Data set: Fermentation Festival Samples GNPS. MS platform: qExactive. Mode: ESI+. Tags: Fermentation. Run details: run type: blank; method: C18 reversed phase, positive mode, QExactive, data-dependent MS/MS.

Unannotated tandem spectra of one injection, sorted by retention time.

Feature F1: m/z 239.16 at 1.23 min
strong (>30%): 192.948 200.918 215.964 218.929 228.913 239.161
medium (5-30%): 128.021 163.075 220.959

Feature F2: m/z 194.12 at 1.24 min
strong (>30%): 135.044 141.970 170.973 194.117
medium (5-30%): 116.966 142.978 156.957
weak (<5%): 118.954 147.957 152.962

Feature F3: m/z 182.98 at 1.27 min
strong (>30%): 113.964 141.959
medium (5-30%): 105.034 131.974 141.977 159.969
weak (<5%): 116.966 155.975

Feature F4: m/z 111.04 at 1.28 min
strong (>30%): 111.044 111.081

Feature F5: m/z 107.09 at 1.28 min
strong (>30%): 105.070
medium (5-30%): 105.045

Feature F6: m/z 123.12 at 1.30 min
strong (>30%): 117.966 123.117
medium (5-30%): 100.024 105.034 116.966
weak (<5%): 107.940 109.098

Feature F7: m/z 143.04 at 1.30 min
strong (>30%): 120.024
medium (5-30%): 102.013 107.086 113.964 114.966 116.966 117.966 118.963 125.096 132.976

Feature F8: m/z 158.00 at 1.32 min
strong (>30%): 106.992 125.003
medium (5-30%): 111.969 158.003
weak (<5%): 102.092

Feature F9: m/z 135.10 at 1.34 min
strong (>30%): 107.086
medium (5-30%): 107.049
weak (<5%): 105.070 115.055 116.966 117.070

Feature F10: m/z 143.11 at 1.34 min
strong (>30%): 120.024
medium (5-30%): 102.013 107.086 113.964 114.965 116.966 117.966 118.963 125.096 143.106
weak (<5%): 119.961

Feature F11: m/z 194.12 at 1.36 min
strong (>30%): 135.044 170.973 194.117
medium (5-30%): 141.970 142.979
weak (<5%): 116.966 118.954 147.957 152.962 156.957 188.925

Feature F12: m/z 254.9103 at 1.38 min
strong (>30%): 254.910
medium (5-30%): 213.922 226.895
weak (<5%): 226.917

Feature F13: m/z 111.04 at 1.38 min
strong (>30%): 111.044 111.081

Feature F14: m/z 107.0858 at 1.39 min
strong (>30%): 105.070 107.086
weak (<5%): 105.045

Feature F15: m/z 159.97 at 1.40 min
strong (>30%): 113.964
medium (5-30%): 114.037 131.974 141.958 159.969

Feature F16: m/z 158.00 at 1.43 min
strong (>30%): 106.992 125.003
medium (5-30%): 111.969
weak (<5%): 102.092 158.003

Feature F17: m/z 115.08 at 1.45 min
strong (>30%): 111.068

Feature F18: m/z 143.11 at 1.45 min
strong (>30%): 120.024
medium (5-30%): 102.013 107.086 113.964 114.966 116.966 117.966 125.096 132.976 140.982 143.106
weak (<5%): 118.963 125.060

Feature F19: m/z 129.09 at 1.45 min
strong (>30%): 111.081 129.091
medium (5-30%): 101.060 111.117 123.966

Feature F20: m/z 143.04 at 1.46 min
strong (>30%): 120.024
medium (5-30%): 101.950 102.014 113.964 114.966 116.966 117.966 125.060 125.096
weak (<5%): 118.963

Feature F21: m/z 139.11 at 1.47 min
strong (>30%): 115.970
medium (5-30%): 116.966 121.029 139.112
weak (<5%): 114.971

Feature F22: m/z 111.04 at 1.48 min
strong (>30%): 107.186

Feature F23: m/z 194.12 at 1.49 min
strong (>30%): 135.044 170.973 194.117
medium (5-30%): 141.970 142.978 156.957
weak (<5%): 107.049 116.966 118.955 147.957 152.963 188.924

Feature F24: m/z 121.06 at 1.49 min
strong (>30%): 115.970
weak (<5%): 105.070

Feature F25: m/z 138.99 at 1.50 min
strong (>30%): 115.970
medium (5-30%): 121.028

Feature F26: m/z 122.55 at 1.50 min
strong (>30%): 116.966 117.966
medium (5-30%): 105.034

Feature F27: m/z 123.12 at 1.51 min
strong (>30%): 117.966 123.117
medium (5-30%): 105.034 116.966

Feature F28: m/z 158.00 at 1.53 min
strong (>30%): 106.992 125.003
medium (5-30%): 111.969
weak (<5%): 102.092 158.004

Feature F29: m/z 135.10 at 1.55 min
strong (>30%): 107.086
medium (5-30%): 107.050 109.065 116.966
weak (<5%): 105.070 119.085

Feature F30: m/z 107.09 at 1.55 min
strong (>30%): 105.070
medium (5-30%): 105.045

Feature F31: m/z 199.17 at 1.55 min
strong (>30%): 100.076 111.117 142.982 193.947
medium (5-30%): 106.992 107.096 116.966 158.003 160.992 161.843 163.147 175.937 181.086

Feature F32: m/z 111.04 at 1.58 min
strong (>30%): 106.376

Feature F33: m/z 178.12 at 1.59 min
strong (>30%): 178.123
medium (5-30%): 119.049 172.953
weak (<5%): 136.931 149.025 150.027 154.942

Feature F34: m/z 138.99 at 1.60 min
strong (>30%): 115.970
medium (5-30%): 121.029
weak (<5%): 121.101

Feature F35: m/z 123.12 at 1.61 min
strong (>30%): 117.966 123.117
medium (5-30%): 105.034 116.966
weak (<5%): 119.991

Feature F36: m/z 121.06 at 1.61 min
strong (>30%): 115.970
medium (5-30%): 103.055 105.070

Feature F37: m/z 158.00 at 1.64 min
strong (>30%): 106.992 125.003
medium (5-30%): 111.969 158.003
weak (<5%): 102.092

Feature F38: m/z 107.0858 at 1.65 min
strong (>30%): 105.070 107.086
weak (<5%): 105.045

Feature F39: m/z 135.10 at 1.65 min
strong (>30%): 107.086
medium (5-30%): 105.070 107.049 116.967

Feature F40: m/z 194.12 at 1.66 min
strong (>30%): 135.044 141.970 170.973 194.117
medium (5-30%): 142.978 156.957
weak (<5%): 107.049 116.966 118.954 147.957 152.962 170.101 188.925

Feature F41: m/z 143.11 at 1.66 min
strong (>30%): 120.024
medium (5-30%): 102.013 107.086 113.964 114.966 116.967 117.966 118.963 125.096 143.107
weak (<5%): 119.961 132.977 140.983

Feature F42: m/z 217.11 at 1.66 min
strong (>30%): 155.070 173.081 193.947
medium (5-30%): 111.044 129.070 142.982 175.937 206.936
weak (<5%): 101.060 129.055 211.958

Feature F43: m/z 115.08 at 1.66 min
strong (>30%): 114.971 115.076 115.095
medium (5-30%): 115.123

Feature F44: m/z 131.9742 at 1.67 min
strong (>30%): 113.964 122.019
medium (5-30%): 131.975

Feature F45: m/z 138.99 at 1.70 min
strong (>30%): 115.970
medium (5-30%): 121.028
weak (<5%): 121.102

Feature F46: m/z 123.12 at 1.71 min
strong (>30%): 117.966 123.117
medium (5-30%): 100.025 105.034 116.966

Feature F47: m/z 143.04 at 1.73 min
strong (>30%): 120.024
medium (5-30%): 101.950 102.014 107.086 113.964 114.965 116.966 117.966 118.963 125.096

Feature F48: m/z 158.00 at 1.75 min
strong (>30%): 106.992 125.003
weak (<5%): 102.092 111.969 158.003

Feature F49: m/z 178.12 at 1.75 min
strong (>30%): 178.122
medium (5-30%): 119.049 172.952
weak (<5%): 136.931 150.027 154.942

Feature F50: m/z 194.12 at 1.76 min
strong (>30%): 135.044 170.973 194.117
medium (5-30%): 116.966 141.970 142.978
weak (<5%): 107.049 118.955 119.962 122.873 130.830 147.956 156.958

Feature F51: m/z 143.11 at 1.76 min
strong (>30%): 120.024
medium (5-30%): 102.013 107.086 113.964 114.966 116.966 117.966 118.963 119.961 125.096 143.107
weak (<5%): 101.950 125.060 132.976

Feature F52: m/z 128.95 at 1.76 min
strong (>30%): 111.081 128.951
medium (5-30%): 101.060 105.955 111.117

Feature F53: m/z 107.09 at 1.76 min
strong (>30%): 105.070
medium (5-30%): 105.045

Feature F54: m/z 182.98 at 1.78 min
strong (>30%): 113.964 141.959
medium (5-30%): 105.034 131.974 141.977 159.969
weak (<5%): 139.982

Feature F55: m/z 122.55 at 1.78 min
strong (>30%): 116.966 117.966
weak (<5%): 100.025 105.034

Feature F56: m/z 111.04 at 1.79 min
strong (>30%): 111.044 111.081

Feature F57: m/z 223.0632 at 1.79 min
strong (>30%): 149.023
medium (5-30%): 139.038 176.981 177.055 199.996 223.062

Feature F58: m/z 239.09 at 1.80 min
strong (>30%): 192.948 200.919 215.964 239.089
medium (5-30%): 105.034 163.075 218.929

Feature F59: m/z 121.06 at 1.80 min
strong (>30%): 115.970
medium (5-30%): 105.070

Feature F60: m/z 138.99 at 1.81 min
strong (>30%): 115.970
medium (5-30%): 121.029
weak (<5%): 114.971

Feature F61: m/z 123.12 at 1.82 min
strong (>30%): 117.966 123.117
medium (5-30%): 100.025 105.034 116.966
weak (<5%): 107.033

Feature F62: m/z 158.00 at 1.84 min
strong (>30%): 106.992 125.003
weak (<5%): 111.969 158.003

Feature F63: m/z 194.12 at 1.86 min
strong (>30%): 135.044 170.973 194.117
medium (5-30%): 107.049 141.970 142.979
weak (<5%): 116.966 118.954 119.961 147.957 152.963 156.958

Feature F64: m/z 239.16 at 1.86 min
strong (>30%): 192.948 200.918 215.964 218.929 239.161
medium (5-30%): 102.969 141.943 163.074 228.914

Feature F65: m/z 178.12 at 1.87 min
strong (>30%): 178.122
medium (5-30%): 119.049 154.941 172.952
weak (<5%): 127.037 150.027

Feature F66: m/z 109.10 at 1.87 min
strong (>30%): 109.065 109.101
medium (5-30%): 109.076

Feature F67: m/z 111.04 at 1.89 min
strong (>30%): 107.335

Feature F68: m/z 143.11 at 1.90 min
strong (>30%): 120.024
medium (5-30%): 101.951 102.013 113.964 114.966 116.966 117.966 118.963 125.096 143.107
weak (<5%): 107.086

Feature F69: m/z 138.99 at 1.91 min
strong (>30%): 115.970
medium (5-30%): 121.029

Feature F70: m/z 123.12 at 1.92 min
strong (>30%): 117.966 123.117
medium (5-30%): 105.034 116.966
weak (<5%): 100.025 105.071 121.101

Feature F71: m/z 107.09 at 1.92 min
strong (>30%): 105.070
medium (5-30%): 105.045

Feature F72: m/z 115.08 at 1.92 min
strong (>30%): 112.066

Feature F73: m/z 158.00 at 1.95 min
strong (>30%): 106.992 125.003
medium (5-30%): 111.969
weak (<5%): 158.003

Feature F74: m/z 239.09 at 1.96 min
strong (>30%): 192.948 200.918 215.964 239.089
medium (5-30%): 105.034 110.905 199.005 218.929 228.914

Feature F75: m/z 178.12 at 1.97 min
strong (>30%): 178.122
medium (5-30%): 119.049 154.941 172.953
weak (<5%): 136.931 150.027 155.000

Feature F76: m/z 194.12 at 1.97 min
strong (>30%): 135.044 170.973 194.117
medium (5-30%): 141.970 142.978
weak (<5%): 107.050 116.966 118.954 133.145 147.957 152.962 156.957

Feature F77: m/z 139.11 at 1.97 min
strong (>30%): 115.970
medium (5-30%): 116.966 121.028 139.112
weak (<5%): 121.101

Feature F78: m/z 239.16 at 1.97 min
strong (>30%): 192.948 200.918 215.964 239.161
medium (5-30%): 126.054 196.101 200.971 218.929

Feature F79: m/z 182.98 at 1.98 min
strong (>30%): 113.964
medium (5-30%): 105.034 131.974 141.959 141.977 159.969
weak (<5%): 139.982 155.975

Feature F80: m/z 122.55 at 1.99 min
strong (>30%): 116.966 117.966
medium (5-30%): 105.034
weak (<5%): 100.025 107.073

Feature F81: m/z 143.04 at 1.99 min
strong (>30%): 120.024
medium (5-30%): 102.013 113.964 114.966 116.966 125.096
weak (<5%): 101.950 107.086 118.963

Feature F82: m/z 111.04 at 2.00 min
strong (>30%): 111.044 111.081

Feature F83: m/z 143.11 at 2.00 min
strong (>30%): 120.024
medium (5-30%): 102.013 107.086 114.965 116.966 117.966 125.096 143.106
weak (<5%): 101.950 118.963

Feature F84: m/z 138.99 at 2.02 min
strong (>30%): 115.970
medium (5-30%): 121.029
weak (<5%): 121.101

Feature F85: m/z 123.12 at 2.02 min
strong (>30%): 117.966 123.117
medium (5-30%): 105.034 116.966
weak (<5%): 100.025

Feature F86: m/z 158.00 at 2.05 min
strong (>30%): 106.992 125.003
medium (5-30%): 111.968
weak (<5%): 102.091 158.003

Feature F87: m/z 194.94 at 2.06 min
strong (>30%): 194.943
medium (5-30%): 176.933 177.164
weak (<5%): 107.087 109.959 119.086 133.052 133.085 136.047 163.038 163.075 172.881 177.091

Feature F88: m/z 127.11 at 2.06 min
strong (>30%): 109.065 109.102 116.966 127.111
medium (5-30%): 109.029
weak (<5%): 103.974

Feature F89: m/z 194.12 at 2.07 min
strong (>30%): 135.044 170.973 194.117
medium (5-30%): 141.970 142.978
weak (<5%): 107.050 116.966 118.955 119.962 136.112 147.957 156.958

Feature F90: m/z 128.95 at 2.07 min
strong (>30%): 111.081 128.951
medium (5-30%): 101.060 111.117
weak (<5%): 105.956 120.986

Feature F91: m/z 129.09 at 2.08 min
strong (>30%): 111.081 129.091
medium (5-30%): 101.060 111.117 112.113
